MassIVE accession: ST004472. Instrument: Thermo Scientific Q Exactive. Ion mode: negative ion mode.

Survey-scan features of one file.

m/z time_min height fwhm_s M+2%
313.253 2.69 1.8e5 3 -
447.359 2.69 1.2e5 5 -
523.149 2.69 1.2e5 7 -
393.525 2.69 1.2e5 2 -
121.014 2.69 1.1e5 13 -
77.453 2.69 1.0e5 4 -
302.165 2.69 5.6e4 6 -
115.920 2.70 4.3e5 17 -
243.053 2.70 4.2e5 8 -
330.273 2.70 3.3e5 9 -
300.026 2.70 3.1e5 8 -
456.169 2.70 2.7e5 6 -
169.849 2.70 2.4e5 8 -
253.075 2.70 2.2e5 7 -
100.737 2.70 1.9e5 8 -
524.144 2.70 1.6e5 5 -
497.126 2.70 1.4e5 4 -
357.014 2.70 1.4e5 7 -
137.986 2.70 1.3e5 6 -
422.312 2.70 1.2e5 3 -
249.051 2.70 4.9e4 7 -
376.271 2.71 2.6e5 9 -
454.171 2.71 2.4e5 6 -
242.063 2.71 1.4e5 7 -
135.012 2.71 1.2e5 3 -
237.044 2.71 1.2e5 7 -
570.338 2.71 6.3e4 8 -
242.067 2.71 6.1e4 7 -
110.975 2.72 4.3e5 11 -
116.928 2.72 3.1e5 6 -
110.958 2.72 2.1e5 10 -
271.228 2.72 1.4e5 4 -
301.077 2.72 1.3e5 3 -
415.306 2.72 1.1e5 8 -
174.954 2.72 5.2e4 4 -
225.132 2.72 5.0e4 5 -
283.414 2.72 3.7e5 7 -
666.535 2.72 3.1e5 4 -
412.218 2.72 3.0e5 6 -
722.598 2.72 2.1e5 5 -
429.194 2.72 2.1e5 6 -
300.080 2.72 1.6e5 6 -
75.145 2.72 1.4e5 6 -
496.238 2.72 1.2e5 6 -
250.002 2.72 1.1e5 7 -
365.024 2.72 5.0e4 6 -
401.291 2.73 4.2e5 8 -
694.567 2.73 3.8e5 5 -
487.399 2.73 3.4e5 4 -
269.248 2.73 2.9e5 7 -
373.260 2.73 2.8e5 7 -
372.275 2.73 2.7e5 7 -
395.283 2.73 2.6e5 8 -
227.022 2.73 1.8e5 6 -
449.257 2.73 1.5e5 5 -
791.550 2.73 1.4e5 4 -
393.029 2.73 1.3e5 6 -
92.050 2.73 1.1e5 5 -
391.050 2.73 1.1e5 7 -
412.342 2.73 5.8e4 10 -
77.934 2.73 5.5e4 6 -
100.869 2.73 4.9e4 6 -
72.255 2.73 4.6e4 6 -
111.020 2.74 9.3e4 4 -
479.126 2.75 4.0e5 6 -
225.031 2.75 3.8e5 9 -
297.243 2.75 3.6e5 6 -
569.336 2.75 3.2e5 7 -
660.549 2.75 2.9e5 4 -
375.025 2.75 2.2e5 9 -
167.851 2.75 2.1e5 3 -
451.170 2.75 1.8e5 6 -
163.896 2.75 1.5e5 2 -
127.003 2.75 1.4e5 14 -
120.016 2.75 1.3e5 4 -
80.940 2.75 1.1e5 6 -
165.894 2.75 1.0e5 6 -
100.933 2.75 9.4e4 6 -
226.031 2.75 8.4e4 7 -
371.281 2.76 3.1e5 6 -
470.242 2.76 2.7e5 7 -
412.196 2.76 2.1e5 8 -
771.505 2.76 1.5e5 6 -
450.176 2.76 1.4e5 6 -
443.223 2.76 1.2e5 7 -
203.082 2.76 1.0e5 6 -
214.108 2.76 9.2e4 4 -
409.254 2.76 9.2e4 4 -
97.450 2.76 7.4e4 7 -
279.123 2.77 4.0e5 7 -
407.256 2.77 2.2e5 6 -
434.275 2.77 1.7e5 5 -
395.284 2.77 1.7e5 3 -
179.035 2.77 1.5e5 3 -
493.123 2.77 1.4e5 5 -
300.043 2.77 9.6e4 4 -
743.473 2.78 1.7e5 5 -
215.014 2.78 1.6e5 8 -
148.906 2.78 1.3e5 6 -
145.050 2.78 1.1e5 3 -
